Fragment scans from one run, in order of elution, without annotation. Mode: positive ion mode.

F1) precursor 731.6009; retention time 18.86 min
184.0735	999
551.5594	133
569.5696	108
550.5561	25
568.5658	18
284.2950	15
731.6041	12

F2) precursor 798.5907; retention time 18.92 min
184.0735	999
755.4990	573
164.0084	388
657.5751	381
185.0770	185
655.5582	103
656.5646	78
145.9978	73
264.2688	72
117.0549	68

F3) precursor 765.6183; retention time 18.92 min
184.0734	999
185.0770	305
186.0778	187
765.6071	133
624.5080	112
388.2928	85
387.2888	77
580.5338	50
608.5567	43
187.0811	16

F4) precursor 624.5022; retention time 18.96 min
122.0272	999
76.0223	880
360.2570	559
70.9883	369
70.9839	313
314.2524	266
342.2466	234
386.2730	127
622.2039	71
376.1180	71

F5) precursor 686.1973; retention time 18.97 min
431.0871	999
429.0888	449
357.0679	392
430.0893	358
361.0263	337
355.0700	311
359.0283	276
239.0949	237
356.0708	187
340.2927	171

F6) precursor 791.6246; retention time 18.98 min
184.0735	999
185.0769	332
186.0778	230
606.5535	190
791.6257	112
187.0811	26
605.5498	17

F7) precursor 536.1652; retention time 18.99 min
299.0617	999
415.0366	331
503.1071	250
281.0508	177
167.0555	140
359.0280	118
251.2558	115
250.2531	100
279.2676	81
149.0449	80

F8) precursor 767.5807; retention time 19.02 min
184.0734	999
186.0779	575
185.0770	465
187.0812	198
188.0823	59
390.3075	38
58.0662	24
389.3040	23
612.5392	20
363.2866	12

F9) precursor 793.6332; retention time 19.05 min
184.0735	999
186.0779	600
185.0770	505
652.5381	439
187.0813	183
793.6335	174
608.5639	68
188.0831	42
651.5356	13

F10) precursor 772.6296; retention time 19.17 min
576.5626	999
594.5729	620
264.2686	460
265.2721	421
184.0734	360
575.5593	327
756.6259	262
564.5624	199
593.5693	194
574.5558	188

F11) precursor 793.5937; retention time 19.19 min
184.0735	999
652.5381	854
186.0779	615
390.3084	567
389.3049	482
185.0770	459
187.0813	182
404.2921	153
608.5638	136
405.2972	123

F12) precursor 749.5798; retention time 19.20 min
608.5604	999
184.0735	256
606.5540	225
607.5573	175
185.0770	62
580.5370	28
386.2773	22
186.0780	21
385.2737	16
605.5491	14

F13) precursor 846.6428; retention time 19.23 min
846.6436	999
184.0735	312
705.5826	119
661.6043	96
788.6169	66
660.6039	18
666.6313	13
659.5989	12
648.6217	7

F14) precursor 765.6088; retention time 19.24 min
184.0735	999
185.0770	344
186.0778	265
765.6119	123
187.0813	36
264.2684	28
265.2727	15

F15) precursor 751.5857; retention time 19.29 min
610.5678	999
608.5605	696
70.9246	270
609.5628	260
362.2771	188
361.2737	184
607.5555	109
164.0080	90
184.0738	46
390.2804	43

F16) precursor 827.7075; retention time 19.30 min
602.5873	999
264.2687	884
764.6403	861
629.5978	561
184.0735	538
584.5767	421
647.6085	362
628.5947	261
265.2722	224
627.5911	217

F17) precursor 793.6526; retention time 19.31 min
184.0734	999
652.5391	605
185.0771	180
186.0779	103
608.5632	99
793.6489	99
390.3076	59
389.3053	48
71.0864	46
70.8987	44

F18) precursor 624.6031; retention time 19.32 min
59.0613	999
70.9393	486
246.2385	57
387.0970	54
302.2501	47
122.8799	43
80.9624	40
60.0694	38

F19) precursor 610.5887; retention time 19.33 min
548.5395	999
355.0706	879
264.2685	830
313.2740	551
575.5037	373
337.2735	299
239.0947	225
72.0580	125
72.0542	117
530.5309	109

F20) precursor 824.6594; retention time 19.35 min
184.0734	999
626.5869	206
683.5885	140
644.5971	121
264.2684	68
824.6522	68
262.2528	64
806.6508	33
614.5868	33
245.2262	32

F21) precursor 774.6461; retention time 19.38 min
184.0735	999
385.2736	194
596.5882	127
614.5991	75
392.2921	53
595.5853	36
613.5967	21
594.5806	15
164.0081	10
307.2994	10

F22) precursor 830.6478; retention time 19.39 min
184.0734	999
651.6475	531
669.6583	254
650.6424	88
185.0768	68
116.0706	67
633.6331	46
634.6241	43
668.6598	39
813.6866	31

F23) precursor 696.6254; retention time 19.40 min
85.0768	999
70.9694	517
131.0822	237
70.9739	122
623.0343	68
446.7247	64
436.6902	64
665.6141	63
158.0365	60
112.1009	58

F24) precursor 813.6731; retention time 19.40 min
184.0734	999
615.5902	264
185.0769	210
633.6010	142
264.2685	121
265.2721	82
186.0777	78
795.6551	62
603.5900	50
614.5871	41

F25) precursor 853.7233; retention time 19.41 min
184.0734	999
628.6027	813
790.6557	761
262.2528	325
610.5923	319
264.2686	295
185.0769	119
629.6075	108
791.6578	80
611.5919	48

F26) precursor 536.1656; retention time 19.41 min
299.0616	999
415.0366	304
503.1080	238
167.0556	146
281.0510	144
359.0273	111
239.0954	87
149.0449	77
223.0637	44
519.1383	39

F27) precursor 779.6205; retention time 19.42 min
388.2925	999
387.2892	814
184.0733	549
392.2922	260
393.2957	218
185.0770	194
638.5576	130
186.0777	120
389.3048	99
390.3145	93

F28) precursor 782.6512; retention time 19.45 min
184.0734	999
263.2563	830
262.2529	814
604.5938	738
766.6467	531
586.5833	350
264.2605	259
603.5901	236
643.5883	143
602.5870	104

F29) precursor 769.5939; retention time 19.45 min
589.5749	999
264.2685	544
265.2722	362
607.5856	266
628.5366	220
577.5750	161
588.5719	161
591.5903	138
380.3239	101
379.3208	88

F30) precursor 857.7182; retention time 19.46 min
614.5874	999
632.5978	820
794.6511	542
264.2684	256
602.5862	163
677.6645	119
616.6018	98
184.0730	77
116.0709	75
695.6736	69

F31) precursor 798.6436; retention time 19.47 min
184.0734	999
657.5808	420
600.5712	216
262.2528	187
618.5825	143
798.6410	67
780.6349	40
588.5711	33
356.3523	32
245.2263	28

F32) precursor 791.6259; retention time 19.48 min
184.0734	999
606.5536	516
264.2685	320
185.0769	319
186.0778	233
262.2529	192
265.2722	185
611.5956	169
263.2563	116
629.6057	78

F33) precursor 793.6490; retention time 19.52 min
184.0734	999
652.5381	218
185.0770	127
793.6530	121
608.5619	45
264.2682	26
85.0768	20
186.0780	16
613.6047	14
588.5721	13

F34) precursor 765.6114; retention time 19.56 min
184.0734	999
185.0769	363
186.0778	281
765.6115	141
262.2533	64
263.2571	44
187.0812	41
624.5065	38
585.5783	19
580.5377	17

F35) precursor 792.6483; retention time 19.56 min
184.0735	999
651.5347	207
607.5577	102
792.6481	99
185.0770	33
186.0779	32
606.5560	16
605.5506	14

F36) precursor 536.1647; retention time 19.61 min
299.0618	999
415.0362	307
503.1087	260
281.0511	125
359.0286	116
167.0558	113
239.0944	75
149.0451	72
519.1359	52
223.0639	41

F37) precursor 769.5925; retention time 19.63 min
628.5376	999
391.3218	176
392.3280	153
341.3054	152
378.3115	135
342.3070	123
184.0730	119
377.3057	89
380.3245	85
179.9827	75

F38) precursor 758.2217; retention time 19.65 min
299.0617	999
429.0886	410
503.1075	330
355.0697	321
359.0282	303
415.0366	283
239.0948	231
281.0508	179
368.3239	161
367.3205	128

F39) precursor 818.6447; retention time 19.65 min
818.6487	999
633.5816	688
184.0734	259
638.6071	54
397.3682	49
621.6189	41
656.6185	34
71.0855	25
185.0771	17
380.3162	14

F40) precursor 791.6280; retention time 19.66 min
184.0734	999
606.5536	647
185.0770	266
186.0778	185
791.6306	112
605.5502	54
187.0809	20
265.2529	12
353.2885	10
339.2898	10

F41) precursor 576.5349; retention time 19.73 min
558.5597	999
292.3020	572
414.8679	123
548.1583	120

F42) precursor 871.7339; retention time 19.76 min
628.6030	999
646.6136	866
808.6663	618
264.2687	288
616.6036	154
629.6065	121
647.6180	119
630.6184	102
809.6702	89
382.3686	47

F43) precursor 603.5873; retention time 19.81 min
603.5942	999
264.2686	759
265.2722	615
357.3555	47
356.3519	37
247.2420	33
248.2455	27
287.2368	22
121.1014	14
135.1168	14

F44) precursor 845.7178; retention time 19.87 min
184.0735	999
185.0770	302
186.0778	202
602.5872	178
620.5978	177
782.6511	115
264.2687	53
590.5870	26
187.0814	24
386.2774	21

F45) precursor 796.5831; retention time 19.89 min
164.0084	999
655.5653	709
184.0734	623
796.5736	503
262.2531	482
616.6035	338
390.3087	256
753.5411	255
389.3049	171
391.3105	157

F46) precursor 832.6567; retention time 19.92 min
832.6646	999
652.6238	189
184.0734	117
670.6346	104
282.2792	34
647.5977	30
634.6128	22
413.3049	21
387.2886	12
60.0442	10

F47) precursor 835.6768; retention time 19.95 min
835.6727	999
264.2686	915
184.0734	566
776.5941	459
655.6213	271
817.6717	266
612.6064	208
652.6006	151
86.0970	116
630.6188	103

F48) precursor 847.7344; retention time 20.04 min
662.6166	999
640.6240	920
622.6135	552
184.0734	421
661.6100	86
641.6276	63
185.0773	57
623.6168	38
76.0765	30
604.6046	22

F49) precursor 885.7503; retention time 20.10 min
642.6182	999
660.6290	804
822.6818	597
264.2685	278
630.6188	184
643.6222	173
661.6326	109
823.6831	105
70.9412	96
644.6353	92

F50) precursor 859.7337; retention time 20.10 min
616.6027	999
634.6133	861
184.0734	786
796.6660	605
264.2685	289
185.0771	219
604.6019	148
186.0780	125
635.6176	111
617.6055	101

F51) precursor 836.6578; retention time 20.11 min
184.0734	999
653.5445	349
697.6129	82
820.6917	46
658.6412	45
264.2683	39
652.5380	36
262.2528	26
265.2717	25
651.5311	23

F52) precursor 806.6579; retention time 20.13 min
184.0734	999
609.5726	345
314.2770	242
370.3397	226
313.2736	217
369.3362	163
371.3427	133
185.0770	132
315.2798	105
608.5690	101

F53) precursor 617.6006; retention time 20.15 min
617.6062	999
264.2685	765
265.2718	605
371.3708	49
370.3675	38
247.2417	30
248.2451	24
121.1012	11
135.1167	11
79.0548	8

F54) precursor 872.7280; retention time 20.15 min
687.6289	999
184.0733	409
692.6556	245
710.6653	130
634.6150	118
796.6681	90
616.6031	89
617.6013	74
635.6149	68
675.6660	43

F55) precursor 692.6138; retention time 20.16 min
674.6445	999
577.5191	524
310.3111	93
184.0742	83
656.6314	58
629.6074	30
382.3682	30
292.3002	26
657.5720	25
368.3255	25

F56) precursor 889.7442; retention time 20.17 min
616.6023	999
634.6139	967
796.6672	834
184.0733	411
74.0971	288
264.2684	276
604.6021	160
618.6141	104
724.0306	51
69.0455	42

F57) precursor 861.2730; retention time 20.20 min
184.0734	999
617.6063	701
635.6174	585
675.6284	513
797.6699	406
676.6328	403
185.0769	220
264.2687	208
186.0778	178
616.6045	170

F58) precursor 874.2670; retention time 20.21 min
689.6424	999
184.0734	331
688.6315	322
666.6393	214
648.6317	194
667.6394	131
649.6284	78
634.6167	66
687.6291	60
796.6603	36

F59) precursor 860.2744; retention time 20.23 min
184.0735	999
675.6292	278
185.0770	239
186.0779	166
616.6028	114
634.6213	109
652.6522	94
389.3054	70
796.6677	52
635.6172	43

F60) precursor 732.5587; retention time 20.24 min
369.3362	999
184.0734	935
313.2737	437
341.3046	317
364.2610	261
591.5711	205
420.3241	109
392.2921	89
340.2929	74
185.0768	64

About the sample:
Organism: Mus musculus
Acquired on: Q Exactive
Preparation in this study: Mouse whole brain chloroform lipid extract diluted 3x; reverse phase LC, Q Exactive, positive electrospray, MS/MS with inclusion list at several collision energies.
Extract: chloroform lipid extract, 3x diluted
Material: whole brain
Genotype: wild type
Dataset: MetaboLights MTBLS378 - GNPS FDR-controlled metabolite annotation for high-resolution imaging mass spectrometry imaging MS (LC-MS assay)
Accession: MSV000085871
